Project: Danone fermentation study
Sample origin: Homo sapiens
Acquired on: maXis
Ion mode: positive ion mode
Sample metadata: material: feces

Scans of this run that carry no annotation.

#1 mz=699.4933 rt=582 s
masses: [226.9523, 699.4935, 158.9654, 362.9269, 419.2574, 430.9110, 498.9050, 695.4778, 326.8771, 648.4496]
heights: [100.0, 79.2, 44.1, 29.3, 25.0, 14.8, 11.1, 10.9, 9.4, 7.9]

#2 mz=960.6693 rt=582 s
masses: [960.6649, 930.6195, 931.1193, 958.7017, 226.9483, 958.1943, 931.6140, 957.3217, 362.9272, 957.6482]
heights: [100.0, 12.8, 7.1, 5.8, 5.7, 3.2, 3.2, 2.3, 1.9, 1.7]

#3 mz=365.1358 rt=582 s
masses: [365.1352, 226.9509, 158.9642, 90.9764, 363.2471, 363.1743, 300.2441, 226.8217, 243.1031, 298.9934]
heights: [100.0, 15.9, 15.6, 14.2, 3.5, 2.7, 1.0, 0.9, 0.9, 0.9]

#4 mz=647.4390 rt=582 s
masses: [647.4381, 337.1051, 226.9510, 608.4223, 267.1711, 629.4185, 505.3416, 563.3712, 632.8002, 117.0880]
heights: [100.0, 41.4, 19.8, 14.0, 9.8, 9.8, 8.1, 7.9, 7.3, 6.9]

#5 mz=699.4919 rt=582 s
masses: [226.9505, 699.4911, 362.9260, 158.9646, 419.2573, 430.9212, 695.7236, 669.4344, 694.9171, 87.0438]
heights: [100.0, 71.2, 32.3, 29.8, 23.0, 15.2, 12.9, 11.2, 9.5, 9.3]

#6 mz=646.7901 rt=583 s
masses: [337.1089, 226.9538, 117.0899, 621.4203, 438.2879, 338.1082, 247.8331, 101.0991, 643.5740, 623.6713]
heights: [100.0, 52.7, 31.1, 25.3, 24.5, 23.8, 22.3, 22.0, 20.9, 19.4]

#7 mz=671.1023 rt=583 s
masses: [648.4435, 648.1096, 669.4305, 648.7748, 649.1174, 226.9540, 669.5089, 362.9249, 667.4654, 668.1199]
heights: [100.0, 79.2, 64.4, 54.5, 39.5, 27.8, 17.7, 17.5, 16.1, 9.5]

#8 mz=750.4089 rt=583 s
masses: [709.3817, 710.3836, 711.3746, 693.3494, 226.9539, 712.3812, 337.1021, 748.4888, 332.1501, 695.3478]
heights: [100.0, 39.3, 30.5, 15.4, 13.9, 13.2, 7.2, 7.0, 6.5, 6.4]

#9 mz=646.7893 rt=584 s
masses: [337.1035, 563.3736, 186.1219, 226.9483, 99.0824, 447.3013, 621.4131, 445.2697, 267.1782, 646.7840]
heights: [100.0, 25.7, 23.7, 22.9, 22.2, 21.1, 20.0, 16.9, 16.5, 16.5]

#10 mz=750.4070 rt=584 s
masses: [709.3789, 711.3821, 710.3881, 693.3490, 712.3826, 226.9519, 748.5004, 694.3595, 695.3566, 471.1453]
heights: [100.0, 55.2, 43.2, 30.1, 23.8, 21.8, 16.3, 13.0, 9.5, 7.5]

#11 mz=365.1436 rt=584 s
masses: [90.9769, 158.9626, 226.9496, 188.1494, 243.1049, 156.8316, 363.2418, 161.0120, 295.0844, 298.0365]
heights: [100.0, 61.4, 55.9, 8.3, 7.9, 7.3, 7.3, 5.9, 5.7, 5.5]

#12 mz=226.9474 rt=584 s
masses: [90.9770, 158.9632]
heights: [100.0, 32.7]

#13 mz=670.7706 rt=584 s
masses: [648.1076, 648.7782, 648.4515, 649.1154, 226.9525, 667.4556, 90.9776, 647.7774, 667.8083, 158.9628]
heights: [100.0, 94.4, 69.4, 24.8, 22.9, 17.3, 17.2, 16.1, 12.2, 11.6]

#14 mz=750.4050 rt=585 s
masses: [709.3805, 711.3818, 710.3837, 226.9508, 712.3819, 693.3512, 747.4734, 694.3539]
heights: [100.0, 51.1, 45.8, 12.8, 12.7, 11.4, 7.6, 6.3]

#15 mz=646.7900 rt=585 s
masses: [337.1052, 117.0904, 389.2535, 505.3366, 642.8647, 641.1105, 644.4426, 215.1426, 383.2637, 228.8168]
heights: [100.0, 36.5, 33.4, 29.7, 21.4, 20.1, 19.5, 19.2, 18.6, 17.0]

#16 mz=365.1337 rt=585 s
masses: [365.1348, 158.9631, 226.9526, 90.9770, 363.2379, 243.0957, 159.9659, 160.9669, 134.9908, 90.9565]
heights: [100.0, 12.6, 11.3, 10.8, 3.4, 2.0, 1.5, 1.5, 1.0, 1.0]

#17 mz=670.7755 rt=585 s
masses: [648.4398, 648.1135, 648.7774, 226.9511, 649.1158, 647.7691, 667.4502, 647.4369, 667.7852, 668.4520]
heights: [100.0, 86.4, 50.7, 45.8, 33.1, 30.5, 16.7, 15.1, 9.3, 8.6]

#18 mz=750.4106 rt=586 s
masses: [709.3810, 711.3843, 710.3871, 712.3805, 693.3511, 226.9550, 695.3578, 748.5215, 694.3466, 747.4987]
heights: [100.0, 59.4, 57.4, 24.0, 15.3, 8.2, 6.9, 6.9, 6.7, 5.1]

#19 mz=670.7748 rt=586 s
masses: [648.7761, 648.1102, 648.4435, 649.1227, 226.9539, 667.4550, 667.1113, 649.4773, 667.7933, 647.7776]
heights: [100.0, 79.0, 77.6, 22.1, 17.3, 14.5, 10.2, 8.5, 8.5, 6.5]

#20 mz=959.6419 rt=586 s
masses: [959.6417, 957.6629, 226.9515, 957.1613, 937.6390, 936.6370, 563.3804, 320.8633, 937.1322, 930.6069]
heights: [100.0, 10.5, 8.9, 8.4, 7.8, 5.3, 4.8, 4.3, 4.3, 4.1]

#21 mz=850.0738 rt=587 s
masses: [850.0770, 827.0851, 226.9517, 847.0939, 826.5715, 846.9222, 847.6199, 847.5583, 430.9069, 362.9326]
heights: [100.0, 25.7, 16.6, 10.3, 9.9, 8.3, 8.3, 7.7, 6.7, 5.6]

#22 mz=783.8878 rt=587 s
masses: [226.9530, 780.5079, 764.1965, 781.5015, 782.2240, 781.5594, 117.0900, 781.6229, 781.8899, 749.9506]
heights: [100.0, 45.4, 40.0, 38.4, 35.7, 35.1, 34.6, 31.9, 31.4, 29.2]

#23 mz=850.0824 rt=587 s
masses: [850.0841, 226.9509, 827.0651, 848.1028, 814.5483, 827.5840, 828.0770, 826.5557, 815.0240, 847.6019]
heights: [100.0, 17.7, 15.3, 13.9, 13.1, 10.0, 9.6, 8.1, 7.4, 7.1]

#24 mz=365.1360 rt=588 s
masses: [365.1348, 226.9496, 158.9638, 90.9771, 363.2416, 227.9597, 230.9801, 147.0915, 184.8857, 252.8846]
heights: [100.0, 17.4, 16.1, 13.1, 2.5, 1.5, 1.1, 1.0, 1.0, 1.0]

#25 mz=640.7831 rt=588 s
masses: [637.4395, 637.1904, 409.2646, 273.1876, 117.0927, 380.2484, 637.6860, 81.0310, 438.2907, 639.1020]
heights: [100.0, 94.3, 81.0, 80.4, 61.4, 55.1, 53.8, 50.0, 50.0, 49.4]

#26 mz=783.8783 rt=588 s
masses: [783.8812, 226.9551, 781.8847, 782.2241, 496.3290, 780.5287, 671.4724, 487.3095, 158.9668, 611.3834]
heights: [100.0, 19.2, 11.8, 9.2, 8.0, 5.8, 5.2, 5.0, 4.8, 4.8]

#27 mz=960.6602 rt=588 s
masses: [960.6652, 958.6972, 936.6430, 957.1671, 958.1719, 957.6616, 937.1500, 937.6498, 226.9491, 679.4540]
heights: [100.0, 3.6, 3.6, 3.2, 3.1, 3.0, 2.5, 2.5, 1.6, 1.0]

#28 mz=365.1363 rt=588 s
masses: [365.1360, 90.9772, 226.9536, 158.9633, 363.2427, 159.9678, 227.9494, 243.0983, 362.2405, 185.8913]
heights: [100.0, 18.2, 16.4, 10.0, 2.2, 1.3, 1.3, 1.1, 1.0, 0.8]

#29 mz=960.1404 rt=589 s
masses: [960.1430, 957.6662, 958.1730, 957.1760, 937.1452, 226.9518, 936.6388, 937.6542, 87.0453, 957.3308]
heights: [100.0, 10.2, 10.1, 7.5, 7.0, 6.2, 4.3, 2.9, 2.8, 1.8]

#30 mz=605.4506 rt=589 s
masses: [605.4500, 603.4084, 323.1937, 327.2236, 603.4525, 324.1960, 325.2063, 200.9489, 158.9634, 266.9560]
heights: [100.0, 63.8, 43.9, 40.9, 18.4, 13.7, 12.2, 10.7, 10.1, 9.0]

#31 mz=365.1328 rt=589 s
masses: [365.1369, 226.9496, 158.9633, 90.9761, 363.2517, 162.9977, 230.9873, 344.7141, 153.0599, 80.9512]
heights: [100.0, 17.4, 12.7, 10.8, 3.9, 1.9, 1.7, 1.6, 1.4, 1.4]

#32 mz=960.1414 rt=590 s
masses: [960.1432, 937.1431, 936.6385, 957.6701, 226.9488, 937.6504, 957.1631, 958.1702, 938.1498, 907.5941]
heights: [100.0, 10.3, 9.0, 5.9, 5.6, 4.9, 4.8, 4.6, 2.1, 1.6]

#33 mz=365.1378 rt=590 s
masses: [365.1351, 226.9503, 90.9762, 158.9641, 363.2430, 252.8744, 363.2082, 218.8302, 322.3603, 162.9987]
heights: [100.0, 17.1, 14.5, 14.0, 3.8, 1.9, 1.4, 1.0, 1.0, 1.0]

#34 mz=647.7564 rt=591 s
masses: [647.7593, 337.1046, 338.1099, 226.9512, 87.0439, 438.7897, 276.8446, 632.4282, 409.2632, 273.1834]
heights: [100.0, 34.4, 7.6, 7.0, 6.8, 5.3, 5.1, 5.1, 4.8, 4.6]

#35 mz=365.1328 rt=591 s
masses: [365.1351, 226.9521, 158.9639, 90.9770, 161.0206, 363.2387, 339.4195, 184.8925, 227.0965, 363.1746]
heights: [100.0, 13.2, 11.7, 10.4, 1.4, 1.3, 1.2, 1.1, 0.9, 0.9]

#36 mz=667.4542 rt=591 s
masses: [667.4530, 226.9518, 648.1087, 648.7721, 362.9294, 648.4511, 158.9639, 649.1118, 665.3588, 647.7492]
heights: [100.0, 61.1, 35.8, 25.5, 18.3, 17.5, 15.0, 14.2, 9.1, 8.6]

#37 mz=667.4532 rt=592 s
masses: [667.4554, 226.9501, 648.1098, 362.9267, 430.9164, 648.4424, 158.9646, 648.7838, 647.4370, 665.3489]
heights: [100.0, 37.9, 25.0, 21.9, 20.9, 20.3, 12.2, 10.5, 7.9, 6.1]

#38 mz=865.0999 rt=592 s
masses: [865.0956, 226.9497, 861.2538, 842.2508, 841.5735, 860.9193, 861.5873, 863.5743, 841.9084, 158.9641]
heights: [100.0, 43.2, 39.5, 31.8, 29.0, 21.1, 19.6, 15.3, 12.4, 11.8]

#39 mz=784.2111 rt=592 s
masses: [784.2057, 226.9517, 781.5381, 362.9237, 782.5385, 782.6682, 737.4845, 673.4863, 781.9024, 409.2614]
heights: [100.0, 14.5, 8.5, 7.2, 7.0, 6.9, 6.2, 6.1, 5.5, 5.4]

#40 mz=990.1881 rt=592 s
masses: [990.1866, 960.1413, 959.6342, 988.6716, 961.1652, 960.6356, 226.9494, 936.6546, 961.6817, 962.1584]
heights: [100.0, 64.5, 60.6, 50.4, 37.9, 32.3, 27.0, 15.3, 11.8, 10.7]

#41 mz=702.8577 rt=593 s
masses: [226.9508, 430.9146, 362.9243, 699.4755, 158.9675, 700.4599, 699.9623, 698.9537, 701.1443, 365.1321]
heights: [100.0, 29.0, 18.6, 18.3, 16.9, 16.2, 15.9, 9.8, 9.5, 8.2]

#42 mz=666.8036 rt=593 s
masses: [226.9512, 362.9286, 430.9146, 648.1091, 158.9635, 294.9375, 647.4332, 648.7812, 81.0298, 663.4180]
heights: [100.0, 50.4, 42.6, 27.4, 27.2, 19.0, 17.1, 14.3, 13.7, 13.1]

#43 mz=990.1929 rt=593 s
masses: [990.1844, 988.6811, 959.6417, 226.9533, 960.1365, 960.6339, 362.9242, 961.1689, 243.9456, 960.6796]
heights: [100.0, 43.3, 39.0, 31.1, 28.5, 19.0, 15.8, 13.5, 12.4, 11.8]

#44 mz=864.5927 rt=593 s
masses: [864.5946, 860.9293, 861.2491, 860.5831, 226.9508, 841.9191, 861.5950, 860.2475, 841.5877, 842.2426]
heights: [100.0, 60.8, 49.5, 48.6, 45.6, 31.7, 29.1, 26.1, 21.9, 18.9]

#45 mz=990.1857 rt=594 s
masses: [990.1818, 988.6770, 959.6364, 226.9498, 960.1395, 960.6380, 158.9642, 961.1559, 987.2120, 90.9771]
heights: [100.0, 42.3, 36.6, 20.0, 20.0, 18.7, 11.0, 10.1, 10.1, 8.7]

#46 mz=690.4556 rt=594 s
masses: [667.4572, 667.7946, 668.1298, 226.9505, 690.4511, 687.4603, 667.1174, 686.7842, 216.9211, 352.9005]
heights: [100.0, 79.7, 65.5, 53.9, 33.5, 30.3, 28.4, 25.5, 24.5, 22.6]

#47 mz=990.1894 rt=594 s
masses: [990.1866, 988.6700, 960.1409, 959.6328, 226.9523, 987.1860, 986.1838, 987.2341, 961.1709, 961.6509]
heights: [100.0, 25.0, 15.7, 11.3, 7.2, 5.6, 4.5, 4.5, 4.5, 4.4]

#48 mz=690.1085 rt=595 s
masses: [668.1301, 667.7898, 686.4327, 667.4571, 226.9513, 686.4716, 667.1216, 686.7753, 687.1182, 216.9225]
heights: [100.0, 79.7, 58.8, 46.9, 35.8, 35.8, 28.7, 25.7, 25.0, 22.6]

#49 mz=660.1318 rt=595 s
masses: [657.7593, 658.1049, 657.4399, 216.9234, 226.9525, 158.9680, 658.4387, 257.1654, 438.2834, 248.1632]
heights: [100.0, 91.6, 70.8, 26.5, 25.2, 19.5, 19.5, 16.4, 15.4, 14.8]

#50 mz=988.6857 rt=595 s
masses: [226.9524, 960.1219, 216.9267, 959.6257, 362.9135, 447.9097, 430.9178, 158.9603, 901.5878, 853.5676]
heights: [100.0, 75.2, 66.9, 60.0, 40.7, 39.3, 35.9, 35.2, 33.1, 32.4]

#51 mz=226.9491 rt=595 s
masses: [90.9767, 158.9646]
heights: [100.0, 43.7]

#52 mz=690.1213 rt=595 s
masses: [667.7892, 667.4579, 668.1255, 686.4520, 216.9231, 668.4562, 667.1166, 226.9519, 686.7915, 687.4401]
heights: [100.0, 67.5, 52.2, 48.4, 26.7, 24.1, 23.7, 23.5, 23.1, 21.1]

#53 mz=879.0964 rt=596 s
masses: [879.1017, 226.9514, 875.6081, 860.5894, 843.5679, 876.6274, 217.1077, 856.0814, 158.9625, 472.9088]
heights: [100.0, 26.2, 18.8, 14.9, 13.4, 13.0, 11.2, 11.2, 10.7, 10.1]

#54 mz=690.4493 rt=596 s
masses: [667.7900, 667.4550, 668.1248, 668.4543, 667.1102, 226.9525, 690.4523, 216.9215, 666.7855, 686.7908]
heights: [100.0, 93.8, 79.8, 34.2, 27.2, 25.8, 24.6, 22.6, 16.0, 14.8]

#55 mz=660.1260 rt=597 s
masses: [657.4406, 657.7768, 658.1121, 658.4570, 286.8602, 438.2960, 175.1342, 409.2735, 157.1046, 216.9214]
heights: [100.0, 98.5, 62.5, 26.9, 23.9, 23.6, 20.2, 19.9, 18.7, 18.4]

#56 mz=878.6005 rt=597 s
masses: [878.5986, 226.9503, 855.5906, 856.1011, 362.9246, 430.9091, 860.5707, 158.9659, 875.6252, 861.9381]
heights: [100.0, 27.7, 18.6, 11.1, 9.7, 9.6, 8.3, 7.9, 7.3, 7.2]

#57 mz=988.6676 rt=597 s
masses: [988.6671, 226.9530, 986.2026, 986.6811, 959.6445, 966.1526, 667.8173, 783.5663, 159.9672, 961.2179]
heights: [100.0, 19.0, 10.3, 9.4, 7.3, 6.8, 5.6, 4.6, 4.4, 4.3]

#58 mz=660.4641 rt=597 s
masses: [657.7805, 657.4415, 658.1098, 658.4407, 226.9508, 117.0896, 81.0308, 554.3774, 409.2739, 496.3322]
heights: [100.0, 83.2, 72.3, 50.8, 31.3, 22.4, 21.1, 21.1, 19.5, 19.1]

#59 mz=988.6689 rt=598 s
masses: [988.6660, 226.9524, 966.1663, 158.9608, 87.0443, 986.7209, 965.6536, 936.6396, 966.6543, 853.5880]
heights: [100.0, 17.8, 15.7, 9.8, 8.9, 8.0, 6.3, 5.8, 5.8, 5.4]

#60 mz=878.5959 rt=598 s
masses: [878.5925, 226.9482, 860.5788, 856.0915, 856.5856, 861.2805, 217.1043, 843.5720, 876.6265, 860.9315]
heights: [100.0, 15.0, 10.0, 8.5, 6.9, 6.9, 6.4, 6.2, 6.1, 6.0]

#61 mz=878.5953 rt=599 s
masses: [878.5918, 226.9503, 876.6235, 874.6132, 217.1070, 855.5986, 860.9068, 430.9124, 844.0562, 362.9233]
heights: [100.0, 16.9, 9.6, 8.8, 8.6, 6.7, 6.6, 6.4, 6.4, 5.7]

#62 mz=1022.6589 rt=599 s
masses: [990.1883, 989.6775, 226.9515, 989.1629, 990.6896, 988.6661, 991.1799, 1018.6625, 362.9352, 1019.2115]
heights: [100.0, 98.8, 60.8, 60.8, 53.1, 47.8, 32.9, 20.4, 19.7, 16.6]

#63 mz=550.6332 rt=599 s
masses: [550.6311, 298.3474, 226.9529, 243.9432, 107.9730, 299.3438, 158.9623, 160.9672, 481.2670, 175.9515]
heights: [100.0, 17.5, 11.9, 6.4, 3.8, 3.7, 3.4, 3.4, 2.9, 2.8]

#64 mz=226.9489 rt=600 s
masses: [90.9764, 158.9635]
heights: [100.0, 38.9]

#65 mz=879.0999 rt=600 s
masses: [879.1024, 226.9503, 860.2463, 844.5500, 855.5966, 856.0970, 608.8827, 877.1199, 875.1108, 844.0638]
heights: [100.0, 31.5, 10.7, 8.8, 8.7, 8.6, 8.5, 8.3, 8.2, 7.6]

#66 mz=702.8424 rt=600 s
masses: [226.9514, 430.9156, 158.9615, 698.9479, 498.9069, 362.9188, 699.4626, 699.9796, 365.1385, 566.8928]
heights: [100.0, 71.0, 61.1, 36.7, 32.8, 27.0, 25.8, 23.8, 21.7, 19.0]

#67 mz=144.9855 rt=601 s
masses: [121.9657, 144.9819, 131.9616]
heights: [100.0, 27.8, 12.7]

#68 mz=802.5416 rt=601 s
masses: [802.5424, 226.9515, 430.9151, 362.9271, 158.9629, 498.8999, 800.8892, 783.5425, 801.0405, 783.8826]
heights: [100.0, 99.5, 45.6, 29.4, 24.7, 24.4, 16.9, 14.9, 13.9, 13.2]

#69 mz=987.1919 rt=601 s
masses: [966.1589, 965.6547, 966.6709, 226.9514, 967.1748, 87.0438, 737.5185, 937.1459, 960.1469, 936.6363]
heights: [100.0, 78.9, 58.6, 49.1, 32.9, 30.2, 29.3, 26.1, 26.1, 24.8]

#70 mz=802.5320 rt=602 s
masses: [802.5418, 226.9496, 158.9628, 498.8989, 430.9096, 362.9282, 784.2152, 783.8691, 787.1920, 799.5710]
heights: [100.0, 75.0, 30.7, 30.6, 29.7, 27.9, 15.4, 14.9, 10.3, 10.3]

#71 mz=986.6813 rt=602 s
masses: [965.6600, 226.9518, 966.1578, 966.6711, 986.6873, 158.9649, 982.6337, 87.0451, 362.9250, 583.9008]
heights: [100.0, 92.9, 69.5, 55.3, 53.0, 33.1, 25.2, 23.7, 22.9, 21.1]

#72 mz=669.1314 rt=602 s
masses: [667.4537, 667.1056, 666.7725, 226.9513]
heights: [100.0, 21.9, 19.3, 4.7]

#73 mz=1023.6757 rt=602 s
masses: [989.6809, 988.6561, 990.1805, 989.1658, 226.9503, 990.6859, 158.9617, 1019.6953, 252.8770, 362.9286]
heights: [100.0, 88.7, 86.0, 77.7, 64.9, 27.8, 16.9, 14.0, 13.8, 13.6]

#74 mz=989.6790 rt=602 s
masses: [989.6796, 966.1492, 986.1794, 987.6896, 987.1987, 986.6800, 226.9526, 965.6533, 966.6659, 967.1658]
heights: [100.0, 4.7, 4.6, 4.5, 4.2, 3.9, 3.6, 3.4, 3.1, 2.3]

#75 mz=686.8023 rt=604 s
masses: [667.4495, 667.7917, 668.1292, 686.8031, 226.9536, 667.1042, 668.4670, 666.7577, 684.4332, 158.9620]
heights: [100.0, 88.2, 57.7, 45.7, 25.9, 21.1, 17.4, 16.8, 11.7, 7.8]

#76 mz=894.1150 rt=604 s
masses: [894.1176, 226.9514, 362.9302, 158.9632, 216.9257, 890.6376, 873.1058, 90.9766, 892.5806, 218.9215]
heights: [100.0, 33.8, 13.0, 9.3, 7.1, 6.4, 5.7, 5.6, 5.6, 5.4]

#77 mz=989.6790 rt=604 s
masses: [989.6785, 226.9519, 966.1663, 987.2215, 966.6599, 986.6873, 986.1980, 965.6444, 987.7194, 965.6845]
heights: [100.0, 7.0, 4.7, 4.2, 3.5, 3.2, 3.0, 2.9, 2.5, 2.5]

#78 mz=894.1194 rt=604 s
masses: [894.1183, 226.9518, 216.9198, 362.9267, 158.9674, 626.8391, 891.6545, 771.1001, 420.8899, 294.9418]
heights: [100.0, 38.3, 14.0, 12.9, 9.3, 8.0, 8.0, 7.7, 7.2, 6.5]

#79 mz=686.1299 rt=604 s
masses: [667.7924, 667.4542, 686.1294, 668.1281, 158.9662, 226.9518, 684.4736, 667.1033, 666.7546, 683.4409]
heights: [100.0, 93.5, 34.6, 27.8, 22.5, 17.7, 17.5, 14.0, 13.6, 11.7]

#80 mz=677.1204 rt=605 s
masses: [365.1328, 337.1069, 677.1220, 675.5192, 226.9510, 631.4015, 675.4384, 673.4536, 366.1363, 336.9282]
heights: [100.0, 61.2, 40.7, 18.0, 16.5, 13.3, 13.1, 11.9, 10.8, 10.0]

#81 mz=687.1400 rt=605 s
masses: [685.4380, 687.1409, 667.7902, 667.4565, 668.1204, 667.1211, 666.7731, 226.9516, 668.4678, 216.9264]
heights: [100.0, 91.3, 70.5, 68.1, 49.2, 20.7, 18.2, 16.8, 14.4, 9.9]

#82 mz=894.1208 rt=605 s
masses: [894.1277, 226.9534, 352.8945, 158.9591, 216.9205, 430.9073, 716.2525, 891.6345, 668.1216, 891.1477]
heights: [100.0, 36.5, 10.5, 8.2, 7.8, 7.4, 7.0, 6.9, 6.5, 6.0]

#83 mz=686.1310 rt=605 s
masses: [667.4572, 686.1258, 667.7934, 668.1315, 226.9534, 683.4553, 666.7838, 430.9086, 683.6555, 211.0953]
heights: [100.0, 70.2, 55.2, 48.2, 23.2, 22.4, 19.6, 17.4, 11.0, 9.8]

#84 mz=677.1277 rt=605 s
masses: [365.1360, 677.1263, 675.4483, 337.1074, 675.5242, 366.1390, 200.9504, 228.9559, 215.1512, 226.9525]
heights: [100.0, 43.5, 27.6, 16.6, 15.0, 14.1, 13.8, 12.2, 10.9, 7.9]

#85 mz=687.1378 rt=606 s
masses: [687.1411, 685.4351, 667.4561, 667.7875, 226.9488, 668.4725, 685.3747, 683.4537, 667.5297, 158.9671]
heights: [100.0, 84.3, 44.3, 27.9, 15.0, 11.3, 9.3, 9.1, 8.1, 8.0]

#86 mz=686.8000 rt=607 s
masses: [686.8027, 667.4547, 667.7841, 226.9508, 668.1312, 667.1085, 668.7983, 117.0868, 667.1774, 447.9127]
heights: [100.0, 25.7, 21.6, 13.1, 9.0, 7.8, 6.1, 4.6, 4.5, 4.2]

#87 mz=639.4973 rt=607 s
masses: [226.9489, 637.1888, 636.9464, 158.9613, 637.6878, 637.4315, 230.9788, 637.7621, 162.9985, 101.0686]
heights: [100.0, 62.3, 60.2, 56.5, 48.6, 47.1, 46.4, 40.6, 38.4, 37.7]

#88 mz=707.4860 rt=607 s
masses: [639.4930, 705.5612, 705.8072, 365.1331, 640.5025, 226.9481, 687.4697, 705.4579, 704.4766, 686.7925]
heights: [100.0, 66.5, 53.2, 52.2, 50.3, 42.3, 42.3, 39.4, 32.3, 31.0]

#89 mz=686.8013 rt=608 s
masses: [686.8016, 667.4597, 667.7831, 666.7803, 425.4991, 229.1451, 226.9516, 668.1174, 677.4557, 554.3782]
heights: [100.0, 22.2, 12.3, 8.2, 6.4, 5.7, 5.5, 5.3, 4.4, 4.2]

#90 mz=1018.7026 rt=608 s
masses: [1018.6981, 226.9504, 989.1699, 1015.7167, 989.6959, 243.9420, 990.6943, 990.2072, 1016.7234, 362.9283]
heights: [100.0, 46.4, 22.7, 16.8, 14.7, 9.3, 9.3, 8.8, 8.1, 7.8]

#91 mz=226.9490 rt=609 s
masses: [90.9769, 158.9629]
heights: [100.0, 34.2]

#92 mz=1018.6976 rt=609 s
masses: [1018.7004, 226.9515, 989.1640, 988.6447, 989.6777, 1016.7081, 990.1559, 87.0433, 878.9048, 1000.5149]
heights: [100.0, 40.8, 15.3, 11.6, 10.0, 10.0, 6.4, 6.0, 6.0, 5.7]

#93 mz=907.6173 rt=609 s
masses: [226.9515, 907.6163, 430.9156, 362.9287, 634.8807, 294.9388, 702.8657, 884.6251, 158.9615, 90.9763]
heights: [100.0, 92.7, 37.1, 24.0, 22.2, 21.6, 19.2, 19.2, 16.7, 15.5]

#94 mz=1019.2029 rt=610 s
masses: [1017.6853, 1019.2089, 226.9508, 1015.6918, 158.9619, 995.1856, 994.6812, 988.6500, 989.1848, 311.9390]
heights: [100.0, 73.6, 28.6, 12.4, 12.3, 11.7, 11.4, 9.2, 7.6, 7.0]

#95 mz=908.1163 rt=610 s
masses: [226.9503, 908.1174, 158.9639, 362.9221, 770.8530, 885.1097, 702.8649, 863.5722, 703.8596, 873.0837]
heights: [100.0, 91.1, 28.9, 28.9, 23.8, 21.2, 19.2, 11.1, 10.6, 10.4]

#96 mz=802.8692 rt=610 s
masses: [226.9529, 158.9647, 430.9127, 498.9041, 362.9218, 783.5353, 799.6288, 801.2275, 795.5527, 799.5371]
heights: [100.0, 29.4, 20.3, 18.9, 15.1, 10.7, 9.1, 9.1, 8.6, 8.0]

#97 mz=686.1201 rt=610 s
masses: [686.1250, 226.9507, 667.4576, 683.4532, 247.8318, 621.4260, 99.0813, 90.9766, 215.1190, 243.9409]
heights: [100.0, 12.0, 9.4, 6.6, 6.2, 5.9, 5.6, 5.6, 5.4, 4.9]

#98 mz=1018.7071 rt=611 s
masses: [1018.6998, 226.9533, 995.1800, 1016.2203, 87.0413, 1015.2043, 1015.6086, 158.9670, 90.9773, 995.6749]
heights: [100.0, 10.7, 8.5, 7.6, 6.4, 4.9, 4.9, 4.9, 4.4, 4.4]

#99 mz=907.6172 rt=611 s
masses: [226.9511, 907.6249, 362.9277, 158.9629, 430.9130, 872.5680, 905.6442, 884.6073, 498.8944, 702.8546]
heights: [100.0, 56.9, 33.6, 16.8, 14.2, 11.5, 10.6, 8.1, 7.6, 7.3]

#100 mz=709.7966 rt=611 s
masses: [687.1373, 686.7971, 365.1363, 687.4794, 687.8009, 686.1218, 686.4594, 366.1425, 706.4733, 707.4937]
heights: [100.0, 84.8, 68.8, 58.7, 32.3, 24.1, 21.4, 18.7, 18.3, 18.0]

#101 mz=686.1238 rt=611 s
masses: [686.1210, 684.4482, 99.0839, 158.9624, 667.8165, 226.9501, 267.1741, 438.2873, 670.7791, 679.4859]
heights: [100.0, 6.5, 6.1, 6.0, 5.3, 4.9, 4.9, 4.0, 3.9, 3.9]

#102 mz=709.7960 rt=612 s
masses: [687.1374, 686.8016, 687.4714, 365.1364, 686.1218, 687.8093, 366.1453, 706.1387, 226.9503, 686.4605]
heights: [100.0, 67.8, 65.7, 48.7, 38.4, 28.8, 18.9, 18.7, 16.8, 16.6]

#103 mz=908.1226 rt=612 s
masses: [908.1237, 226.9514, 362.9251, 158.9658, 430.9117, 634.8813, 701.5069, 498.9012, 885.1223, 770.8406]
heights: [100.0, 98.1, 53.2, 32.4, 21.7, 20.8, 14.1, 12.3, 12.3, 11.4]

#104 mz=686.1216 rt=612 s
masses: [686.1243, 684.4581, 226.9532, 117.0912, 87.0447, 157.1232, 200.1205, 684.0542, 651.4595, 447.8954]
heights: [100.0, 6.6, 6.5, 4.2, 3.9, 3.0, 2.9, 2.8, 2.6, 2.5]

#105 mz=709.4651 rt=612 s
masses: [686.8029, 687.1418, 687.4713, 365.1401, 686.1232, 686.4567, 687.8047, 226.9545, 705.5784, 706.4842]
heights: [100.0, 84.8, 49.6, 47.4, 34.1, 33.2, 24.5, 21.5, 16.4, 15.8]

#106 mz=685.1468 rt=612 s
masses: [158.9662, 226.9520, 683.4351, 621.4286, 87.0421, 247.8296, 81.0311, 685.1468, 117.0922, 370.2331]
heights: [100.0, 68.5, 60.8, 54.5, 53.9, 51.8, 46.2, 45.5, 44.1, 43.3]

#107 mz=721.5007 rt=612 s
masses: [675.4957, 226.9526, 676.4942, 685.4307, 294.9346, 721.4926, 158.9620, 430.9164, 685.4707, 447.9097]
heights: [100.0, 67.8, 52.6, 44.2, 30.9, 27.9, 23.6, 20.9, 20.1, 17.9]

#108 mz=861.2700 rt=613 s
masses: [861.2634, 226.9524, 858.5956, 158.9644, 859.0913, 619.4198, 845.2549, 803.2032, 841.1923, 859.6083]
heights: [100.0, 69.1, 27.9, 26.7, 18.1, 15.1, 13.0, 12.7, 12.0, 11.2]

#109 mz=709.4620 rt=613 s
masses: [686.8039, 687.1353, 687.4758, 686.1230, 687.8095, 365.1402, 226.9501, 686.4559, 705.8047, 706.5718]
heights: [100.0, 78.2, 69.2, 39.2, 31.2, 22.4, 19.1, 18.1, 14.0, 12.7]

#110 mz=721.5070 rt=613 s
masses: [675.4978, 676.4963, 419.2567, 685.4363, 226.9504, 721.5015, 719.4991, 677.5013, 362.9323, 420.2596]
heights: [100.0, 70.8, 49.2, 49.0, 44.0, 27.6, 27.4, 20.1, 18.3, 17.3]

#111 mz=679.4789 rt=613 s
masses: [365.1380, 677.4066, 337.1050, 226.9513, 676.7944, 366.1422, 677.1289, 676.5026, 676.4513, 496.3365]
heights: [100.0, 47.1, 33.2, 32.7, 23.9, 20.2, 19.5, 16.5, 13.5, 12.7]

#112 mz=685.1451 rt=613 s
masses: [685.1483, 226.9548, 681.4856, 681.6319, 683.4374, 200.1239, 351.2142, 447.2888, 267.1797, 87.0471]
heights: [100.0, 95.4, 55.3, 54.8, 48.6, 44.1, 43.5, 40.7, 40.1, 39.5]

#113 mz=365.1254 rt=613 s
masses: [90.9767, 226.9499, 158.9650, 363.2415, 228.9608, 162.9975, 231.2136, 208.0584, 161.0207, 252.8701]
heights: [100.0, 70.3, 58.3, 10.5, 8.2, 7.2, 5.2, 5.0, 4.9, 4.4]

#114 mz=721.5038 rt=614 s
masses: [685.4360, 675.4918, 676.4973, 419.2526, 721.5009, 226.9527, 301.2178, 686.4437, 420.2572, 677.4923]
heights: [100.0, 55.8, 26.6, 25.2, 22.1, 16.7, 9.3, 8.0, 7.3, 7.3]

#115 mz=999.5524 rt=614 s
masses: [337.1047, 338.1087, 685.4357, 686.4367]
heights: [100.0, 24.5, 17.2, 6.8]

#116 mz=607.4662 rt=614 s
masses: [607.4650, 325.2110, 327.2256, 604.4083, 605.4032, 326.2180, 605.4416, 226.9534, 404.9075, 605.3556]
heights: [100.0, 86.9, 54.4, 14.8, 13.3, 10.5, 9.9, 7.1, 7.1, 7.0]

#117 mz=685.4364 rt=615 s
masses: [685.4360, 665.4621]
heights: [100.0, 0.7]

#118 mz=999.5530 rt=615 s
masses: [337.1049, 685.4352, 338.1084, 686.4383]
heights: [100.0, 18.6, 18.3, 7.3]
